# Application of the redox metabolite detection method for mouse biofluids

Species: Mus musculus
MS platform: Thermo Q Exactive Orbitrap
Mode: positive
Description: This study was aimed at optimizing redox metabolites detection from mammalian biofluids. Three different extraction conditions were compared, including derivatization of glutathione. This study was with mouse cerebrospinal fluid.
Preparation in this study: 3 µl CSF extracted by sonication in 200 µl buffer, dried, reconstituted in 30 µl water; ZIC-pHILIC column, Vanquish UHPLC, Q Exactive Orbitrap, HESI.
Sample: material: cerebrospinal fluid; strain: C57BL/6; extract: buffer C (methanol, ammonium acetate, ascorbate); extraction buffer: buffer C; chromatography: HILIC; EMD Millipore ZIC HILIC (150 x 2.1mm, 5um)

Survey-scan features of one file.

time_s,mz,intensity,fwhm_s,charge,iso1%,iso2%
298,260.069,2.7e4,8,-,-,-
298,140.079,2.6e4,18,-,-,-
298,416.214,2.1e4,39,-,-,-
298,203.143,2.1e4,38,-,-,-
298,300.201,2.0e4,18,-,-,-
300,242.222,6.8e4,35,-,-,-
300,141.066,3.9e4,42,-,-,-
300,198.112,3.4e4,60,-,-,-
300,621.438,3.1e4,177,-,-,-
300,752.513,3.1e4,121,-,-,-
300,201.087,3.0e4,33,-,-,-
300,422.383,2.6e4,23,-,-,-
300,376.305,2.0e4,21,-,-,-
300,301.139,1.9e4,8,-,-,-
300,682.596,1.9e4,29,-,-,-
300,88.022,1.9e4,26,-,-,-
301,193.159,2.9e4,80,-,-,-
301,535.264,2.7e4,130,-,-,-
301,157.086,2.2e4,12,-,-,-
301,212.149,2.2e4,12,-,-,-
301,129.066,1.8e4,9,-,-,-
303,202.035,3.2e4,74,-,-,-
303,170.117,2.8e4,30,-,-,-
303,125.107,2.2e4,45,-,-,-
303,120.089,1.8e4,15,-,-,-
304,127.112,2.7e4,173,-,-,-
304,760.218,1.7e4,14,-,-,-
306,99.055,2.6e4,41,-,-,-
306,229.086,2.4e4,14,-,-,-
307,118.068,2.8e4,175,-,-,-
307,305.171,2.2e4,48,-,-,-
307,293.195,2.1e4,23,-,-,-
307,417.376,1.8e4,17,-,-,-
309,189.073,5.8e4,21,-,-,-
309,111.055,2.5e4,48,-,-,-
309,239.128,2.4e4,12,-,-,-
309,810.751,2.4e4,12,-,-,-
309,126.091,2.0e4,44,-,-,-
310,168.946,2.3e4,48,-,-,-
310,862.782,2.1e4,9,-,-,-
310,120.044,2.0e4,11,-,-,-
310,483.408,1.9e4,38,-,-,-
312,355.284,3.5e4,87,-,-,-
312,234.917,3.2e4,48,-,-,-
312,138.043,3.0e4,20,-,-,-
312,122.096,2.4e4,38,-,-,-
312,288.253,2.3e4,21,-,-,-
312,336.105,2.1e4,11,-,-,-
312,444.404,2.1e4,9,-,-,-
312,220.133,2.0e4,12,-,-,-
313,240.142,4.0e4,157,-,-,-
313,556.441,3.1e4,47,-,-,-
313,126.055,2.7e4,26,-,-,-
313,181.122,2.4e4,18,-,-,-
313,361.221,2.3e4,18,-,-,-
313,277.179,2.1e4,14,-,-,-
313,792.706,2.0e4,11,-,-,-
313,629.553,1.6e4,18,-,-,-
315,280.162,2.6e4,80,-,-,-
315,334.338,2.4e4,74,-,-,-
316,141.051,2.6e4,107,-,-,-
316,91.054,2.0e4,42,-,-,-
316,352.123,2.0e4,21,-,-,-
316,439.382,1.8e4,11,-,-,-
318,112.050,7.0e4,20,-,-,-
318,168.138,2.3e4,56,-,-,-
318,228.098,2.2e4,9,-,-,-
318,230.175,2.1e4,21,-,-,-
318,238.180,1.8e4,60,-,-,-
318,116.016,1.6e4,12,-,-,-
319,173.119,4.7e4,18,-,-,-
319,378.357,2.9e4,56,-,-,-
319,471.104,2.5e4,21,-,-,-
319,658.508,2.5e4,32,-,-,-
319,360.977,2.3e4,17,-,-,-
319,186.160,2.2e4,9,-,-,-
319,416.214,2.2e4,20,-,-,-
319,129.066,2.0e4,15,-,-,-
319,221.074,1.9e4,36,-,-,-
319,177.112,1.9e4,14,-,-,-
319,136.076,1.7e4,21,-,-,-
321,370.431,2.9e4,57,-,-,-
321,175.002,2.8e4,26,-,-,-
321,155.047,2.6e4,29,-,-,-
321,196.126,2.4e4,35,-,-,-
321,164.136,2.4e4,45,-,-,-
321,293.174,1.9e4,21,-,-,-
321,128.071,1.8e4,24,-,-,-
322,173.092,3.2e4,24,-,-,-
322,122.060,2.6e4,160,-,-,-
322,322.258,2.3e4,23,-,-,-
322,235.154,2.2e4,32,-,-,-
322,337.143,2.1e4,66,-,-,-
322,191.128,1.7e4,12,-,-,-
324,332.005,2.6e4,63,-,-,-
324,346.310,2.2e4,56,-,-,-
324,167.081,2.2e4,63,-,-,-
324,169.086,2.1e4,24,-,-,-
324,832.238,1.9e4,57,-,-,-
324,239.128,1.7e4,11,-,-,-
325,477.397,2.7e4,6,-,-,-
325,180.110,2.1e4,18,-,-,-
325,212.149,1.7e4,21,-,-,-
327,165.062,2.3e4,18,-,-,-
327,509.323,2.2e4,17,-,-,-
327,319.284,2.0e4,60,-,-,-
328,143.154,6.5e4,63,-,-,-
328,117.139,5.3e4,11,-,-,-
328,425.287,3.9e4,20,-,-,-
328,203.183,3.7e4,65,-,-,-
328,334.222,3.4e4,23,-,-,-
328,600.467,3.2e4,21,-,-,-
328,240.096,3.1e4,38,-,-,-
328,242.284,2.6e4,92,-,-,-
328,616.477,2.2e4,17,-,-,-
328,240.180,1.9e4,42,-,-,-
328,215.164,1.8e4,18,-,-,-
328,663.452,1.8e4,14,-,-,-
328,165.113,1.8e4,15,-,-,-
328,140.107,1.7e4,12,-,-,-
330,417.376,2.1e4,23,-,-,-
330,537.355,2.0e4,21,-,-,-
330,304.899,2.0e4,15,-,-,-
330,708.512,2.0e4,12,-,-,-
330,212.164,1.8e4,17,-,-,-
331,425.214,3.3e4,23,-,-,-
331,181.040,2.6e4,20,-,-,-
331,181.122,2.1e4,12,-,-,-
331,234.134,1.9e4,14,-,-,-
333,121.072,3.2e4,15,-,-,-
333,549.412,2.9e4,62,-,-,-
334,413.266,2.8e4,63,-,-,-
334,522.384,2.4e4,62,-,-,-
334,796.736,1.6e4,8,-,-,-
336,86.096,4.1e4,50,-,-,-
336,444.308,2.8e4,65,-,-,-
336,326.279,2.3e4,17,-,-,-
336,273.253,2.1e4,24,-,-,-
336,256.175,2.1e4,12,-,-,-
336,336.105,1.9e4,36,-,-,-
336,527.434,1.7e4,17,-,-,-
336,879.818,1.4e4,11,-,-,-
336,129.091,1.2e4,12,-,-,-
337,200.201,2.4e4,78,-,-,-
337,170.117,2.2e4,62,-,-,-
337,275.164,2.1e4,21,-,-,-
337,294.263,2.1e4,23,-,-,-
337,262.165,2.0e4,9,-,-,-
337,907.770,1.9e4,41,-,-,-
337,183.083,1.8e4,15,-,-,-
337,201.160,1.5e4,12,-,-,-
340,74.098,3.7e4,23,-,-,-
340,74.060,2.3e4,39,-,-,-
340,75.093,1.5e4,15,-,-,-
342,209.003,2.1e4,12,-,-,-
342,229.199,2.1e4,42,-,-,-
342,410.186,1.8e4,21,-,-,-
342,186.160,1.6e4,20,-,-,-
342,214.191,1.4e4,14,-,-,-
343,247.042,5.7e4,36,-,-,-
343,244.932,3.6e4,95,-,-,-
343,121.101,2.0e4,20,-,-,-
343,439.381,1.9e4,20,-,-,-
345,183.138,1.8e4,15,-,-,-
345,159.065,1.6e4,26,-,-,-
345,808.736,1.5e4,8,-,-,-
345,422.383,1.5e4,8,-,-,-
346,76.076,3.8e4,20,-,-,-
346,175.112,2.3e4,39,-,-,-
346,601.522,1.9e4,9,-,-,-
346,200.172,1.8e4,17,-,-,-
346,179.143,1.4e4,11,-,-,-
348,212.164,2.0e4,14,-,-,-
348,361.222,1.7e4,23,-,-,-
348,155.047,1.3e4,8,-,-,-
349,181.159,1.8e4,11,-,-,-
351,341.218,3.2e4,17,-,-,-
351,279.180,2.6e4,92,-,-,-
351,510.311,1.7e4,23,-,-,-
352,539.163,2.1e4,18,-,-,-
352,477.397,1.8e4,9,-,-,-
354,213.196,2.7e4,20,-,-,-
354,665.465,2.4e4,57,-,-,-
354,712.643,1.9e4,15,-,-,-
354,156.102,1.8e4,42,-,-,-
354,163.112,1.8e4,14,-,-,-
354,168.138,1.7e4,12,-,-,-
354,195.138,1.6e4,18,-,-,-
355,546.463,3.0e4,24,-,-,-
355,483.408,2.2e4,14,-,-,-
355,300.201,2.1e4,12,-,-,-
355,580.321,2.0e4,12,-,-,-
355,273.253,2.0e4,11,-,-,-
355,278.012,1.9e4,21,-,-,-
355,371.162,1.9e4,9,-,-,-
355,174.112,1.7e4,9,-,-,-
355,158.190,1.5e4,12,-,-,-
357,760.218,3.0e4,24,-,-,-
357,144.175,2.5e4,92,-,-,-
357,229.043,2.3e4,26,-,-,-
357,355.284,2.3e4,42,-,-,-
357,203.143,2.2e4,57,-,-,-
357,190.972,2.2e4,26,-,-,-
357,293.195,2.1e4,18,-,-,-
357,249.206,1.7e4,18,-,-,-
357,116.071,1.4e4,15,-,-,-
358,307.043,7.7e4,20,-,-,-
358,164.136,2.6e4,121,-,-,-
358,213.185,2.0e4,29,-,-,-
358,449.293,1.9e4,23,-,-,-
358,425.287,1.4e4,9,-,-,-
360,190.993,3.9e4,32,-,-,-
360,127.073,3.5e4,20,-,-,-
360,193.008,3.2e4,29,-,-,-
360,686.200,2.2e4,101,-,-,-
360,166.071,1.5e4,9,-,-,-
361,339.311,2.3e4,23,-,-,-
361,600.467,2.2e4,23,-,-,-
361,256.175,2.1e4,14,-,-,-
361,439.381,2.0e4,14,-,-,-
361,535.265,1.8e4,14,-,-,-
361,147.080,1.7e4,11,-,-,-
363,493.349,7.3e4,65,-,-,-
363,138.116,4.3e4,23,-,-,-
363,418.949,4.2e4,45,-,-,-
363,557.246,3.7e4,56,-,-,-
363,314.146,2.7e4,104,-,-,-
363,144.102,2.4e4,14,-,-,-
363,372.319,2.3e4,29,-,-,-
363,196.126,2.3e4,29,-,-,-
363,175.071,2.2e4,12,-,-,-
363,230.175,2.2e4,17,-,-,-
363,99.055,2.1e4,39,-,-,-
363,154.086,2.0e4,11,-,-,-
363,321.975,2.0e4,32,-,-,-
363,471.105,1.9e4,11,-,-,-
363,229.086,1.8e4,12,-,-,-
363,277.237,1.6e4,23,-,-,-
364,172.982,2.4e4,24,-,-,-
364,180.110,2.3e4,74,-,-,-
366,98.984,4.1e4,68,-,-,-
366,251.033,2.4e4,17,-,-,-
366,288.253,2.0e4,36,-,-,-
366,196.105,1.9e4,14,-,-,-
367,432.996,4.1e4,35,-,-,-
367,279.046,3.2e4,36,-,-,-
367,176.001,1.7e4,12,-,-,-
367,171.145,1.6e4,17,-,-,-
369,218.987,7.6e4,32,-,-,-
369,658.508,3.0e4,8,-,-,-
369,425.287,2.5e4,12,-,-,-
369,334.338,2.3e4,35,-,-,-
370,261.121,6.7e4,33,-,-,-
370,521.381,6.5e4,63,-,-,-
370,129.139,3.9e4,20,-,-,-
370,577.413,3.8e4,69,-,-,-
370,240.096,2.7e4,30,-,-,-
370,278.247,2.5e4,18,-,-,-
370,181.122,2.5e4,65,-,-,-
370,408.368,2.5e4,33,-,-,-
370,404.235,2.4e4,148,-,-,-
370,198.014,2.4e4,15,-,-,-
370,193.159,2.3e4,72,-,-,-
370,448.991,2.2e4,26,-,-,-
370,900.798,1.9e4,36,-,-,-
370,215.035,1.8e4,14,-,-,-
370,126.091,1.7e4,12,-,-,-
370,183.061,1.7e4,12,-,-,-
372,144.987,7.5e4,29,-,-,-
372,166.107,3.4e4,91,-,-,-
372,469.017,2.7e4,30,-,-,-
372,158.012,2.4e4,24,-,-,-
372,240.078,2.1e4,20,-,-,-
372,199.039,1.8e4,12,-,-,-
372,112.039,1.7e4,12,-,-,-
373,436.959,3.8e4,27,-,-,-
373,251.070,2.7e4,94,-,-,-
373,124.024,2.6e4,14,-,-,-
373,759.220,2.5e4,145,-,-,-
375,140.002,6.7e4,21,-,-,-
375,295.023,2.6e4,24,-,-,-
375,209.003,2.5e4,24,-,-,-
375,206.077,2.4e4,23,-,-,-
375,539.163,1.9e4,11,-,-,-
375,215.164,1.7e4,20,-,-,-
376,219.097,5.4e4,8,-,-,-
376,241.079,3.5e4,9,-,-,-
376,142.035,2.8e4,33,-,-,-
376,198.087,2.4e4,12,-,-,-
376,126.066,2.0e4,17,-,-,-
376,195.138,2.0e4,39,-,-,-
376,417.376,1.8e4,26,-,-,-
378,140.044,4.2e4,9,-,-,-
378,141.066,3.0e4,8,-,-,-
378,319.065,2.9e4,6,-,-,-
378,128.071,2.6e4,8,-,-,-
378,173.119,2.4e4,18,-,-,-
378,191.128,2.3e4,12,-,-,-
378,151.075,1.5e4,17,-,-,-
380,164.092,6.4e4,9,-,-,-
380,102.055,5.0e4,29,-,-,-
380,104.053,4.8e4,9,-,-,-
380,155.075,3.4e4,9,-,-,-
380,200.036,2.5e4,12,-,-,-
380,143.081,2.2e4,39,-,-,-
380,227.200,1.8e4,14,-,-,-
381,171.076,3.0e4,14,-,-,-
381,129.066,2.9e4,20,-,-,-
381,157.071,2.3e4,8,-,-,-
381,338.341,2.0e4,21,-,-,-
381,550.217,2.0e4,59,-,-,-
381,229.086,2.0e4,12,-,-,-
381,337.143,1.8e4,12,-,-,-
383,194.048,5.4e4,11,-,-,-
383,234.144,3.2e4,8,-,-,-
383,317.149,2.4e4,48,-,-,-
383,186.160,2.3e4,42,-,-,-
383,144.102,1.6e4,15,-,-,-
384,176.038,2.8e4,8,-,-,-
384,211.996,2.8e4,6,-,-,-
384,930.845,2.6e4,44,-,-,-
384,236.113,2.5e4,94,-,-,-
384,256.175,2.2e4,11,-,-,-
384,878.811,2.1e4,18,-,-,-
384,186.196,2.1e4,23,-,-,-
384,189.123,1.8e4,26,-,-,-
384,358.201,1.8e4,9,-,-,-
384,126.091,1.7e4,18,-,-,-
386,138.055,5.8e4,38,-,-,-
386,588.446,3.7e4,200,-,-,-
386,466.919,2.4e4,9,-,-,-
386,212.164,2.3e4,53,-,-,-
386,90.091,2.2e4,42,-,-,-
386,905.833,2.0e4,17,-,-,-
386,489.360,2.0e4,20,-,-,-
386,116.071,1.6e4,17,-,-,-
387,186.944,4.4e4,9,-,-,-
387,222.097,3.2e4,39,-,-,-
387,172.966,2.3e4,8,-,-,-
387,329.159,2.3e4,17,-,-,-
387,851.785,2.0e4,11,-,-,-
387,166.134,1.9e4,17,-,-,-
387,832.238,1.8e4,32,-,-,-
387,444.308,1.5e4,12,-,-,-
389,245.096,3.4e4,23,-,-,-
390,180.102,1.9e4,21,-,-,-
390,262.165,1.8e4,15,-,-,-
392,139.018,4.4e4,11,-,-,-
392,140.054,3.7e4,15,-,-,-
392,169.133,3.5e4,18,-,-,-
392,200.201,2.3e4,15,-,-,-
392,874.782,2.0e4,30,-,-,-
392,118.050,1.9e4,26,-,-,-
392,140.107,1.6e4,12,-,-,-
392,540.446,1.5e4,17,-,-,-
393,155.118,3.4e4,274,-,-,-
393,305.303,2.5e4,35,-,-,-
393,580.322,2.5e4,41,-,-,-
393,449.294,2.2e4,14,-,-,-
393,334.338,1.9e4,9,-,-,-
393,600.467,1.8e4,11,-,-,-
393,141.139,1.6e4,11,-,-,-
395,487.178,3.5e4,12,-,-,-
395,174.112,2.2e4,9,-,-,-
395,207.017,1.9e4,23,-,-,-
395,413.266,1.9e4,15,-,-,-
395,284.331,1.8e4,20,-,-,-
395,416.214,1.7e4,18,-,-,-
395,425.363,1.4e4,14,-,-,-
396,118.065,2.2e4,29,-,-,-
396,187.133,1.5e4,15,-,-,-
398,158.118,2.9e4,54,-,-,-
398,686.200,2.1e4,48,-,-,-
398,240.078,1.9e4,8,-,-,-
398,156.102,1.8e4,15,-,-,-
398,448.991,1.8e4,14,-,-,-
399,822.751,2.5e4,41,-,-,-
399,115.075,2.4e4,23,-,-,-
399,182.009,1.7e4,15,-,-,-
401,230.158,3.4e4,20,-,-,-
401,191.111,3.1e4,80,-,-,-
401,231.058,2.4e4,14,-,-,-
401,157.061,2.4e4,11,-,-,-
401,160.024,2.3e4,12,-,-,-
401,285.200,2.0e4,32,-,-,-
402,267.058,4.9e4,18,-,-,-
402,98.984,4.3e4,30,-,-,-
402,195.061,3.4e4,24,-,-,-
402,296.982,2.9e4,21,-,-,-
402,200.016,2.7e4,26,-,-,-
402,175.112,2.6e4,42,-,-,-
402,262.994,2.4e4,14,-,-,-
402,216.024,2.3e4,15,-,-,-
402,99.055,2.1e4,11,-,-,-
402,527.434,1.9e4,33,-,-,-
402,129.091,1.7e4,12,-,-,-
402,74.060,1.5e4,6,-,-,-
404,554.980,6.0e4,20,-,-,-
404,280.162,2.8e4,178,-,-,-
404,446.051,2.0e4,8,-,-,-
